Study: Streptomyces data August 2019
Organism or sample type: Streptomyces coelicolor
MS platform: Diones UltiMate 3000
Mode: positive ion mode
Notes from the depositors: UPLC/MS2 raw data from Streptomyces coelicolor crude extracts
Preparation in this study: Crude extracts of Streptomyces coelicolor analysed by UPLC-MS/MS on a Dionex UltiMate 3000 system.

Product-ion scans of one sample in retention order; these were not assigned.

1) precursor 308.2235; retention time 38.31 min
|m/z|I|
|-----|-----|
|52.9276|5|
|67.0410|5|
|71.9264|6|
|85.0704|5|
|147.1181|7|
|203.1071|8|
|203.1800|27|
|220.9060|33|
|231.1742|62|
|235.1321|11|
|259.1693|100|
|263.2010|8|
|276.1959|8|
|277.1785|9|
|291.1959|44|

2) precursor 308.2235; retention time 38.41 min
|m/z|I|
|-----|-----|
|161.0965|7|
|175.1113|5|
|189.1635|5|
|203.1070|16|
|203.1798|24|
|213.1044|4|
|213.1644|9|
|220.9071|21|
|231.1743|67|
|241.1594|6|
|248.2003|6|
|259.1690|100|
|263.2001|7|
|273.1850|9|
|276.1950|8|
|277.1795|8|
|291.1944|35|

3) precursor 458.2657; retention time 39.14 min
|m/z|I|
|-----|-----|
|161.0708|54|
|175.0874|10|
|177.0659|100|
|191.1180|9|
|201.0686|8|
|217.1225|7|
|238.1803|32|
|264.1965|16|
|373.6918|7|
|387.7521|8|
|408.2278|15|

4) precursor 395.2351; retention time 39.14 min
|m/z|I|
|-----|-----|
|57.9112|6|
|126.0368|9|
|130.0494|9|
|140.9680|6|
|152.8287|6|
|266.1940|100|
|293.1638|65|
|307.1841|7|
|377.2207|43|
|395.2346|23|

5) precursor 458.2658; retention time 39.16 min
|m/z|I|
|-----|-----|
|161.0709|47|
|175.0871|40|
|177.0661|100|
|201.0665|6|
|230.0473|7|
|238.1803|41|
|247.0717|7|
|264.1960|33|
|279.8038|7|
|408.2291|36|
|427.2977|7|

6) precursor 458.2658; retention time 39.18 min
|m/z|I|
|-----|-----|
|53.9171|4|
|94.0646|6|
|161.0711|60|
|175.0871|28|
|177.0660|100|
|201.0659|23|
|238.1806|34|
|247.0717|10|
|264.1959|29|
|317.8138|6|
|331.1581|6|
|335.6987|5|
|336.1818|6|
|408.2279|51|
|440.2572|9|

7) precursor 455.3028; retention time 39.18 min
|m/z|I|
|-----|-----|
|86.8620|6|
|183.1245|6|
|204.1133|51|
|224.2009|36|
|232.1082|100|
|373.0979|6|
|455.3025|100|

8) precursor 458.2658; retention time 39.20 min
|m/z|I|
|-----|-----|
|71.0976|4|
|161.0711|71|
|175.0876|24|
|177.0660|100|
|186.8247|4|
|186.8743|5|
|201.0663|18|
|230.0454|6|
|238.1803|38|
|247.0719|8|
|264.1955|35|
|303.7789|4|
|368.0067|4|
|381.1056|4|
|408.2296|48|
|440.2578|9|

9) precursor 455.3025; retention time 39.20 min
|m/z|I|
|-----|-----|
|59.9506|4|
|73.9357|4|
|73.9769|5|
|150.0097|5|
|154.9351|5|
|196.2075|7|
|204.1132|48|
|224.2018|35|
|226.8338|6|
|232.1081|99|
|294.1321|6|
|336.9617|5|
|355.8901|6|
|425.1669|6|
|437.2904|11|
|455.3037|100|

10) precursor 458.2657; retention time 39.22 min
|m/z|I|
|-----|-----|
|149.9222|4|
|161.0708|59|
|175.0871|20|
|177.0658|100|
|200.0045|4|
|200.8240|4|
|201.0665|12|
|230.0474|4|
|238.1797|26|
|247.0718|17|
|264.1949|27|
|280.1907|4|
|365.8124|4|
|380.2339|4|
|408.2279|40|
|426.2324|4|
|440.2567|7|

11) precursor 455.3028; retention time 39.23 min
|m/z|I|
|-----|-----|
|196.2071|6|
|204.1137|63|
|205.9133|5|
|224.2008|41|
|232.1083|100|
|235.1519|5|
|370.0797|5|
|379.1350|6|
|428.2447|6|
|437.2848|7|
|455.3014|88|

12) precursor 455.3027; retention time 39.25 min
|m/z|I|
|-----|-----|
|76.1002|4|
|131.0353|4|
|164.2001|4|
|204.1129|51|
|224.2011|30|
|232.1079|100|
|414.7693|5|
|437.2900|7|
|455.3020|89|

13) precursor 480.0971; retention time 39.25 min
|m/z|I|
|-----|-----|
|84.0454|14|
|96.9958|6|
|122.0275|35|
|130.0500|100|
|257.0440|15|
|299.0539|13|

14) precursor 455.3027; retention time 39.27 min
|m/z|I|
|-----|-----|
|62.0509|4|
|62.9760|4|
|65.0763|4|
|81.8731|4|
|140.9020|5|
|168.1318|5|
|196.2070|18|
|204.1132|49|
|210.0093|4|
|224.2012|34|
|232.1081|100|
|437.2910|6|
|455.3011|84|

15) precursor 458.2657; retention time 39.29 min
|m/z|I|
|-----|-----|
|58.0216|3|
|161.0710|67|
|167.9415|3|
|175.0867|30|
|177.0658|100|
|201.0660|13|
|205.1390|3|
|230.0450|6|
|238.1805|46|
|238.7935|4|
|247.0724|12|
|264.1951|39|
|280.1921|5|
|380.2317|3|
|408.2279|45|
|440.2559|7|
|458.2659|7|

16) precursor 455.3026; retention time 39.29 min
|m/z|I|
|-----|-----|
|53.0237|4|
|75.1049|4|
|148.0694|4|
|196.2070|6|
|204.1131|44|
|224.2009|36|
|232.1081|100|
|255.8641|5|
|266.0344|6|
|455.3014|73|

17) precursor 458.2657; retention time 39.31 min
|m/z|I|
|-----|-----|
|53.9002|3|
|60.9971|3|
|161.0709|68|
|175.0865|34|
|177.0660|100|
|201.0663|17|
|230.0443|7|
|238.1802|36|
|247.0715|18|
|264.1960|42|
|280.1885|4|
|408.2286|56|
|422.2419|4|
|440.2531|16|
|458.2684|6|

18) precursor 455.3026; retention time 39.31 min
|m/z|I|
|-----|-----|
|90.9845|4|
|95.1158|4|
|204.1132|57|
|224.2012|40|
|232.0864|8|
|232.1079|100|
|325.6525|5|
|325.9818|5|
|356.3021|5|
|437.2898|6|
|452.9326|5|
|455.3022|89|

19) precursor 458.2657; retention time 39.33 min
|m/z|I|
|-----|-----|
|74.8807|2|
|125.1283|3|
|161.0712|57|
|175.0865|31|
|177.0659|100|
|201.0661|16|
|229.0620|3|
|230.0453|5|
|238.1800|29|
|247.0719|17|
|263.8625|3|
|264.1950|34|
|280.1885|4|
|351.1501|3|
|408.2271|47|
|422.2444|5|
|440.2531|11|
|458.2700|4|

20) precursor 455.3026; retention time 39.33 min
|m/z|I|
|-----|-----|
|204.1130|61|
|222.8358|5|
|224.1999|34|
|232.1080|100|
|272.8405|4|
|284.1046|5|
|324.7516|5|
|332.3914|5|
|361.0862|7|
|455.3024|83|

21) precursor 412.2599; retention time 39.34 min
|m/z|I|
|-----|-----|
|101.8545|7|
|161.0711|100|
|163.0506|33|
|171.8448|7|
|189.0656|8|
|217.1584|83|
|394.2497|13|
|395.2319|14|
|412.2593|27|

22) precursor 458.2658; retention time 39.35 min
|m/z|I|
|-----|-----|
|65.9856|3|
|70.9353|3|
|111.8754|4|
|161.0711|60|
|162.0788|3|
|175.0866|26|
|176.0708|4|
|177.0660|100|
|201.0660|13|
|212.2010|3|
|238.1799|39|
|247.0711|16|
|264.1962|24|
|321.7826|4|
|322.7754|3|
|405.0215|3|
|408.2281|42|
|422.2448|4|
|440.2538|7|
|442.4362|4|

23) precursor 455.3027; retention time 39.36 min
|m/z|I|
|-----|-----|
|88.8852|4|
|101.9744|4|
|196.2066|7|
|204.1137|48|
|224.2016|27|
|232.1082|100|
|437.2933|8|
|455.3026|80|

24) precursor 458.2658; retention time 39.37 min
|m/z|I|
|-----|-----|
|83.0406|3|
|161.0710|81|
|175.0869|31|
|177.0659|100|
|201.0660|13|
|215.2218|4|
|219.0788|3|
|230.0452|6|
|238.1802|48|
|247.0722|18|
|264.1958|30|
|287.1839|3|
|398.2436|6|
|408.2288|54|
|440.2541|12|
|458.2693|4|

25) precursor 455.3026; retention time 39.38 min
|m/z|I|
|-----|-----|
|120.8463|5|
|163.0441|5|
|204.1129|46|
|224.1014|5|
|224.2008|35|
|232.1082|100|
|455.3029|93|

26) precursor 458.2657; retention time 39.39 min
|m/z|I|
|-----|-----|
|60.9511|2|
|61.9561|3|
|144.1022|3|
|161.0709|62|
|175.0868|33|
|176.0709|3|
|177.0661|100|
|201.0666|11|
|230.0444|4|
|238.1807|29|
|247.0714|13|
|264.1962|25|
|280.1918|3|
|297.7431|3|
|335.3768|3|
|408.2292|42|
|422.2450|4|
|440.2551|12|
|458.2642|5|

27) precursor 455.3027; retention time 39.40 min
|m/z|I|
|-----|-----|
|88.1239|4|
|92.0974|4|
|204.1136|47|
|224.2015|25|
|232.1082|97|
|381.0277|5|
|455.3041|100|

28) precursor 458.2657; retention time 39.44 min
|m/z|I|
|-----|-----|
|65.8947|3|
|150.8766|4|
|161.0710|72|
|175.0868|33|
|177.0658|100|
|201.0673|17|
|238.1808|42|
|247.0710|12|
|264.1962|43|
|280.1934|4|
|344.7926|4|
|408.2296|50|
|440.2531|14|
|446.8159|4|

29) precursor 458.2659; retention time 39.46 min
|m/z|I|
|-----|-----|
|107.1063|3|
|161.0710|66|
|175.0865|23|
|177.0659|100|
|201.0661|13|
|230.0468|5|
|236.8678|3|
|238.1792|27|
|239.9545|4|
|247.0717|13|
|264.1957|31|
|271.7787|4|
|408.2276|47|
|422.2454|5|
|438.0719|4|
|440.2532|7|

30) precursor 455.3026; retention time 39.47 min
|m/z|I|
|-----|-----|
|196.2054|7|
|204.1131|48|
|224.2015|31|
|232.1082|100|
|285.2542|4|
|452.5289|5|
|455.3026|87|
